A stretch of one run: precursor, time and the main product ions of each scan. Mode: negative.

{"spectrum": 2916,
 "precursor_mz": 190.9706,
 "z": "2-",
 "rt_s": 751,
 "peak_list": {"59.0128": 100, "87.0078": 21, "103.0027": 32, "112.9871": 48, "130.9978": 5}}

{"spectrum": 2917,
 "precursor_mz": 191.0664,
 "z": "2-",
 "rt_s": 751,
 "peak_list": {"59.0128": 100, "87.0078": 22, "103.0027": 30, "112.9871": 45, "130.9977": 4}}

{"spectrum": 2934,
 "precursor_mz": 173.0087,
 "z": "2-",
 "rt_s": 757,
 "peak_list": {"67.0176": 3, "72.9917": 4, "85.0286": 11, "111.0079": 100, "154.9981": 23, "173.0088": 19}}

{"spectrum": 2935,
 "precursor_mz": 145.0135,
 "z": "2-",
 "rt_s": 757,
 "peak_list": {"73.6167": 9, "73.7005": 9, "76.8714": 8, "76.8809": 10, "76.8928": 9, "77.0697": 11, "84.0387": 10, "84.1448": 9, "92.2580": 10, "101.0234": 100, "133.2575": 11, "145.0135": 11, "155.4320": 11, "159.0704": 11}}

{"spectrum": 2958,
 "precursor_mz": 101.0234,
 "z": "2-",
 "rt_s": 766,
 "peak_list": {"56.9947": 100, "60.9917": 49, "70.7760": 10, "70.8086": 12, "73.0281": 14, "73.8191": 12, "77.0106": 10, "77.0413": 10, "77.0628": 10, "77.0999": 10, "77.1193": 12, "77.2050": 10, "101.0232": 45, "107.8854": 12}}

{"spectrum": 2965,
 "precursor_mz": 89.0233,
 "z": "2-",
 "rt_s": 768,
 "peak_list": {"59.0124": 2, "67.9685": 1, "70.8111": 2, "71.0125": 2, "73.8772": 2, "73.8816": 2, "77.1272": 2, "80.5654": 1, "80.5966": 1, "84.1778": 1, "84.2720": 2, "87.0076": 1, "89.0234": 100, "107.8921": 1}}

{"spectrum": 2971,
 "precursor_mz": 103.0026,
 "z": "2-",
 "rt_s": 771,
 "peak_list": {"59.0128": 100, "76.6934": 3, "103.0022": 9}}

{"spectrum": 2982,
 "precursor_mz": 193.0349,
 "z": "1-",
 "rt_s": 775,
 "peak_list": {"59.0128": 89, "61.0168": 7, "71.0128": 54, "72.9921": 88, "73.0284": 27, "85.0286": 51, "89.0231": 21, "101.0234": 31, "103.0025": 28, "113.0234": 100, "131.0343": 26, "133.0132": 6, "175.0245": 40, "193.0358": 65}}

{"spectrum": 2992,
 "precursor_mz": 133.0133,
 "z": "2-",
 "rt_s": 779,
 "peak_list": {"71.0128": 45, "72.9920": 10, "89.0231": 6, "115.0028": 100, "133.0134": 49}}

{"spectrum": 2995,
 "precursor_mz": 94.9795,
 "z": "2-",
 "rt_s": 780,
 "peak_list": {"76.9690": 100, "94.9796": 43}}

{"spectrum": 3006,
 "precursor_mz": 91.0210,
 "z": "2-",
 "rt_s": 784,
 "peak_list": {"59.9662": 11, "74.9897": 100, "75.9606": 4, "91.0211": 19, "93.0003": 73}}

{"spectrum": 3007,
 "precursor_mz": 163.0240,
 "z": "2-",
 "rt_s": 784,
 "peak_list": {"59.0127": 6, "72.9919": 3, "83.0126": 8, "99.0076": 15, "101.0235": 60, "117.0182": 9, "145.0135": 100, "163.0243": 70}}

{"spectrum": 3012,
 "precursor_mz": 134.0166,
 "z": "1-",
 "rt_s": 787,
 "peak_list": {"71.0124": 12, "72.0161": 34, "72.9918": 5, "90.0265": 3, "116.0062": 100, "134.0168": 45}}

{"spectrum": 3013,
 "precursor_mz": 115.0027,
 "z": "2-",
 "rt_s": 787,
 "peak_list": {"64.4150": 6, "70.6984": 6, "71.0129": 100, "73.5589": 7, "76.6912": 6, "77.9427": 6, "80.2457": 5, "83.8530": 8, "86.3607": 6, "87.8561": 5, "96.2259": 8, "106.8094": 5, "115.0024": 10, "133.1807": 7}}

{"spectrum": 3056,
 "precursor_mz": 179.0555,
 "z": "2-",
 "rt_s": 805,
 "peak_list": {"59.0128": 22, "71.0129": 17, "85.0284": 3, "87.0078": 41, "89.0232": 8, "99.0077": 8, "101.0233": 6, "117.0187": 9, "125.0237": 6, "141.0184": 6, "159.0296": 5, "161.0450": 47, "177.0405": 3, "179.0558": 100}}

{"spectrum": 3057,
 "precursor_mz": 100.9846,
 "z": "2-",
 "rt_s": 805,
 "peak_list": {"54.7296": 5, "56.9947": 100, "60.9920": 52, "73.0282": 6, "77.0400": 7, "77.0861": 6, "80.3634": 5, "80.6151": 5, "86.3708": 5, "87.7612": 6, "88.2468": 5, "92.2642": 5, "107.8854": 5, "119.1482": 6}}

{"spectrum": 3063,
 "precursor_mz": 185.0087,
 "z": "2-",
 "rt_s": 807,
 "peak_list": {"69.0335": 100}}

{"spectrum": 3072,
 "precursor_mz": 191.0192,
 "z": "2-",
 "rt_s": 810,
 "peak_list": {"57.0333": 9, "59.0128": 99, "72.9918": 3, "77.9511": 4, "85.0280": 15, "87.0076": 30, "96.2357": 4, "103.0028": 49, "111.0073": 4, "112.9870": 45, "121.7987": 4, "129.0186": 100, "176.8822": 3, "191.0190": 16}}

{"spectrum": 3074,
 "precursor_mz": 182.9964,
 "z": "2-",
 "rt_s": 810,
 "peak_list": {"79.9562": 2, "80.9641": 60, "101.0235": 18, "182.9966": 100}}

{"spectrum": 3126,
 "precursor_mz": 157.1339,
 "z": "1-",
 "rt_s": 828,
 "peak_list": {"72.0444": 30, "77.9409": 1, "107.8746": 1, "128.1068": 1, "140.1070": 8, "157.1344": 100}}

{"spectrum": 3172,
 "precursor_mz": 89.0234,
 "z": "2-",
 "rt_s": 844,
 "peak_list": {"54.1277": 1, "58.9378": 1, "59.0127": 2, "70.6976": 1, "71.0126": 2, "76.3009": 1, "77.9454": 2, "83.3931": 1, "83.4236": 1, "86.3625": 1, "87.4042": 1, "89.0234": 100, "91.5516": 1, "96.2261": 1}}

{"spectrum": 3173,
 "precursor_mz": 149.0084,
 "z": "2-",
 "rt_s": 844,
 "peak_list": {"59.0128": 17, "72.9921": 43, "76.8759": 3, "76.9667": 3, "77.0200": 3, "77.0247": 4, "84.1596": 3, "84.1872": 4, "86.3589": 3, "87.0078": 63, "103.0021": 10, "133.2543": 3, "149.0087": 100, "155.4328": 4}}

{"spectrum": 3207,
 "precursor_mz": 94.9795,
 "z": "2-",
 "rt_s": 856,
 "peak_list": {"76.9690": 100, "94.9796": 42}}

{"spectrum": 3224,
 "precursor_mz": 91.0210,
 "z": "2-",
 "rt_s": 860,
 "peak_list": {"59.9662": 10, "74.9897": 100, "75.9611": 5, "91.0211": 20, "93.0003": 73}}

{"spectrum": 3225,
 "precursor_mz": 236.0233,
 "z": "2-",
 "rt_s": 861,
 "peak_list": {"71.0127": 16, "105.0007": 15, "115.0028": 100, "120.0116": 35, "140.0342": 4, "148.9907": 20, "174.0226": 6, "218.0128": 11, "236.0238": 17}}

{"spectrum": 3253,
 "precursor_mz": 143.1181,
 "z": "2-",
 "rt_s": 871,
 "peak_list": {"52.5483": 2, "70.7032": 3, "72.0444": 59, "86.3728": 3, "96.2340": 3, "97.0644": 10, "113.9712": 2, "114.0910": 3, "121.7980": 4, "126.0912": 22, "133.2750": 4, "141.1022": 3, "143.1177": 100, "155.4598": 3}}

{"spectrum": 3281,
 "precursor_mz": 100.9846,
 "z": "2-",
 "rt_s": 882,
 "peak_list": {"56.9948": 100, "59.2706": 5, "60.9920": 64, "64.4192": 5, "67.8642": 6, "68.2085": 5, "73.7657": 5, "73.7755": 6, "84.1799": 5, "88.2400": 4, "96.2303": 7, "107.1500": 6, "118.2365": 5}}

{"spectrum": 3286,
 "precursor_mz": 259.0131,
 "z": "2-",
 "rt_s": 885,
 "peak_list": {"59.0126": 1, "71.0125": 1, "85.0281": 1, "87.0078": 5, "96.9592": 20, "99.0074": 1, "199.0248": 3, "259.0135": 100}}

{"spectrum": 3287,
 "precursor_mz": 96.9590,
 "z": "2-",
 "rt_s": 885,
 "peak_list": {"76.9686": 1, "78.9581": 7, "78.9656": 4, "79.9564": 9, "96.9591": 100}}

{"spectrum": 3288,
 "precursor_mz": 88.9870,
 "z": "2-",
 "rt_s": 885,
 "peak_list": {"60.9921": 100, "70.6857": 14, "70.7006": 18, "70.7194": 13, "71.0127": 19, "77.0037": 11, "77.0086": 12, "77.0259": 11, "77.0305": 12, "87.0072": 17, "88.9870": 64, "96.2288": 11, "107.8785": 12, "107.8858": 12}}

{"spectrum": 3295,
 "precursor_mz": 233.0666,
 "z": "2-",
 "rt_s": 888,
 "peak_list": {"99.0804": 7, "120.0810": 6, "127.0757": 17, "145.0862": 4, "153.0551": 11, "171.0658": 28, "189.0766": 4, "215.0561": 98, "233.0669": 100}}

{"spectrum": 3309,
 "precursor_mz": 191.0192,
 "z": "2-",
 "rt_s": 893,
 "peak_list": {"57.0334": 4, "59.0127": 3, "85.0285": 16, "87.0078": 33, "111.0078": 100, "129.0184": 8, "173.0087": 4, "191.0194": 31}}

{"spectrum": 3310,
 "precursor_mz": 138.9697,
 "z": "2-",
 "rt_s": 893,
 "peak_list": {"79.9563": 73, "94.9798": 100, "138.9698": 40}}

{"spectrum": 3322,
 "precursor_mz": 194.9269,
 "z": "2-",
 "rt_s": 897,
 "peak_list": {"96.9591": 100, "194.9273": 3}}

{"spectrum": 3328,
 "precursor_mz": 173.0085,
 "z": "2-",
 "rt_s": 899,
 "peak_list": {"85.0285": 100, "111.0078": 22, "129.0184": 40, "173.0077": 6}}

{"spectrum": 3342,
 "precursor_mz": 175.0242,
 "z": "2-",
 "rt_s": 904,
 "peak_list": {"69.0335": 16, "87.0441": 16, "113.0233": 9, "131.0341": 7, "157.0136": 100, "175.0243": 21}}

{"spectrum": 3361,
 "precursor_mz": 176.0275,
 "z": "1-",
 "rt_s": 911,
 "peak_list": {"69.0335": 6, "70.0368": 10, "87.0442": 5, "88.0475": 10, "114.0266": 6, "132.0377": 5, "158.0170": 100, "176.0278": 24}}

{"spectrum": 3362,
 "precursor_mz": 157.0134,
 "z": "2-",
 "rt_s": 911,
 "peak_list": {"69.0335": 100, "71.0128": 13, "85.0284": 4, "90.9704": 4, "113.0235": 28, "157.0136": 44}}

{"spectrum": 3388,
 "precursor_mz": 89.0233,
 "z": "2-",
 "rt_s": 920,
 "peak_list": {"54.1309": 1, "64.4195": 1, "70.9256": 1, "70.9507": 1, "70.9759": 1, "71.0126": 1, "71.0250": 1, "74.0026": 1, "80.7223": 1, "80.8305": 1, "80.8500": 1, "84.4337": 1, "89.0235": 100, "97.2364": 1}}

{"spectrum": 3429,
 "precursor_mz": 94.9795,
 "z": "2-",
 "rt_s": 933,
 "peak_list": {"76.9690": 100, "94.9796": 40}}

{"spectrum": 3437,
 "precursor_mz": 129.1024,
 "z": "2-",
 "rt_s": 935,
 "peak_list": {"58.0287": 63, "73.7280": 5, "77.0194": 5, "80.7530": 4, "83.0600": 16, "84.1705": 4, "84.4777": 5, "86.3682": 4, "88.4573": 4, "100.0759": 6, "112.0756": 25, "121.7927": 5, "129.1024": 100, "133.4756": 5}}

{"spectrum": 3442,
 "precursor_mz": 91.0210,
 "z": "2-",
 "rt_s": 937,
 "peak_list": {"59.9662": 10, "74.9898": 100, "75.9612": 5, "91.0211": 16, "93.0004": 69}}

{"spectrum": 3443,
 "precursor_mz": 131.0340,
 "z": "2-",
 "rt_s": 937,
 "peak_list": {"69.0333": 7, "73.9539": 4, "77.1376": 4, "77.2075": 5, "77.3089": 4, "80.6459": 3, "80.6760": 5, "84.3830": 4, "86.3670": 4, "86.3719": 4, "87.0441": 100, "96.2340": 4, "113.0232": 6, "131.0340": 35}}

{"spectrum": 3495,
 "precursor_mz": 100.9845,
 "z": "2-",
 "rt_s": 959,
 "peak_list": {"54.1321": 4, "56.9947": 100, "60.9919": 61, "64.4216": 4, "70.5879": 4, "70.6567": 4, "70.7189": 5, "73.0284": 5, "77.0044": 5, "77.9504": 6, "80.3107": 4, "84.0034": 4, "84.2203": 4, "96.2347": 5}}

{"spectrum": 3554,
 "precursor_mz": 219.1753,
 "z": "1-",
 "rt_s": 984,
 "peak_list": {"76.9555": 1, "76.9768": 1, "155.4692": 1, "219.1756": 100}}

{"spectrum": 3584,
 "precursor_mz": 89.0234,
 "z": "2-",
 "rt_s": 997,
 "peak_list": {"59.0126": 1, "71.0128": 2, "73.3617": 1, "73.3664": 1, "73.3921": 1, "73.4488": 1, "76.6426": 1, "76.6767": 1, "76.6818": 1, "80.0335": 1, "80.1280": 1, "83.7107": 1, "87.0076": 1, "89.0234": 100}}

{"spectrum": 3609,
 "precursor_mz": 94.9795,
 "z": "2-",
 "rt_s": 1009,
 "peak_list": {"76.9690": 100, "94.9796": 41}}

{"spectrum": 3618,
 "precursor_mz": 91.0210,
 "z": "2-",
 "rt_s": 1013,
 "peak_list": {"59.9662": 11, "74.9897": 100, "75.9608": 4, "91.0210": 16, "93.0004": 67}}

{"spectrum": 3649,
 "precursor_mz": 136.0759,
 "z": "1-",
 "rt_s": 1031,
 "peak_list": {"83.9191": 2, "83.9330": 2, "83.9861": 2, "87.8920": 2, "106.0414": 31, "108.0203": 3, "136.0760": 100}}

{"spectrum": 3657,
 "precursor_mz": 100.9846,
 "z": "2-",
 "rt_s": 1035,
 "peak_list": {"56.9947": 100, "60.9920": 63, "67.8940": 3, "70.7532": 4, "73.4592": 3, "73.5994": 5, "73.7739": 4, "73.7969": 5, "77.1769": 4, "77.9497": 5, "80.4784": 4, "88.1460": 5, "107.8903": 4, "112.7374": 4}}

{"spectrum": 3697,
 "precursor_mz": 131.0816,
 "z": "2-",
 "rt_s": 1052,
 "peak_list": {"58.9383": 2, "76.8756": 3, "76.9214": 2, "76.9260": 3, "76.9519": 2, "80.3322": 2, "80.3809": 2, "80.3858": 2, "84.0106": 2, "84.0794": 2, "86.3661": 2, "96.2301": 2, "131.0819": 100, "133.2339": 3}}

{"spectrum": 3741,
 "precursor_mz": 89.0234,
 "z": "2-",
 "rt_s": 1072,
 "peak_list": {"54.1309": 1, "58.9401": 1, "70.7313": 1, "70.8161": 1, "71.0126": 2, "73.6210": 1, "73.7735": 1, "73.8642": 1, "80.5821": 1, "84.1687": 1, "84.1739": 1, "87.0076": 2, "89.0234": 100, "107.8898": 2}}

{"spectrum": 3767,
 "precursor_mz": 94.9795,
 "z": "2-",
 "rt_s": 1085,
 "peak_list": {"76.9690": 100, "94.9796": 44}}

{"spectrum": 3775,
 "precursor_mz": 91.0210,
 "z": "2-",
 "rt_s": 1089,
 "peak_list": {"59.0124": 3, "59.9662": 11, "74.9898": 100, "75.9612": 5, "91.0211": 14, "93.0004": 68}}

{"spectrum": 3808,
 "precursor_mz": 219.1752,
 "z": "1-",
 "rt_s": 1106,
 "peak_list": {"76.8971": 1, "76.9529": 1, "80.0927": 1, "84.0204": 1, "107.8791": 1, "203.1442": 1, "219.1756": 100}}

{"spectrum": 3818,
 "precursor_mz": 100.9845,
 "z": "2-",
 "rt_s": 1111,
 "peak_list": {"54.1264": 4, "56.9947": 100, "58.9368": 3, "60.9920": 44, "70.4484": 4, "73.0284": 4, "73.4329": 4, "73.4806": 4, "76.6400": 5, "76.6614": 4, "80.1029": 5, "83.7860": 4, "86.3639": 4, "87.7810": 4}}

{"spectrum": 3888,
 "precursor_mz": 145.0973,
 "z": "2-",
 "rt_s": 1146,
 "peak_list": {"70.7663": 1, "73.8080": 1, "77.0547": 1, "77.0596": 1, "77.0833": 1, "80.5157": 1, "84.2538": 1, "86.3717": 1, "92.4225": 1, "112.9372": 1, "121.7990": 1, "133.3789": 1, "145.0976": 100, "155.5760": 1}}

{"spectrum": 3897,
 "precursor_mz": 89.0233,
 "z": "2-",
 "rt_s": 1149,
 "peak_list": {"67.9445": 1, "70.7906": 1, "70.8044": 1, "70.8086": 1, "70.8235": 1, "71.0126": 4, "73.8488": 1, "73.8532": 1, "77.0938": 1, "77.0986": 2, "80.5627": 1, "89.0234": 100, "92.4805": 1, "96.2253": 1}}

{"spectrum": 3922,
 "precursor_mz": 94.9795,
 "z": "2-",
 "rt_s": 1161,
 "peak_list": {"76.9690": 100, "94.9797": 42}}

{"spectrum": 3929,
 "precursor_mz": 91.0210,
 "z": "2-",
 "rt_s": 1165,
 "peak_list": {"59.9662": 12, "74.9898": 100, "75.9613": 5, "91.0212": 16, "93.0004": 69}}

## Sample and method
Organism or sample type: Homo sapiens
MS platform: Thermo Q Exactive HF hybrid Orbitrap
Study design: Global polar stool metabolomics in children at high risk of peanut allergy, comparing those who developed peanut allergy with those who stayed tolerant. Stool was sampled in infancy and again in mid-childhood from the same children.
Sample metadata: material: feces; clinical group: peanut allergic; time: infancy; allergic infant: Allergic infant; chromatography: HILIC; SeQuant ZIC-pHILIC (150 x 2.1 mm,5um)
Title: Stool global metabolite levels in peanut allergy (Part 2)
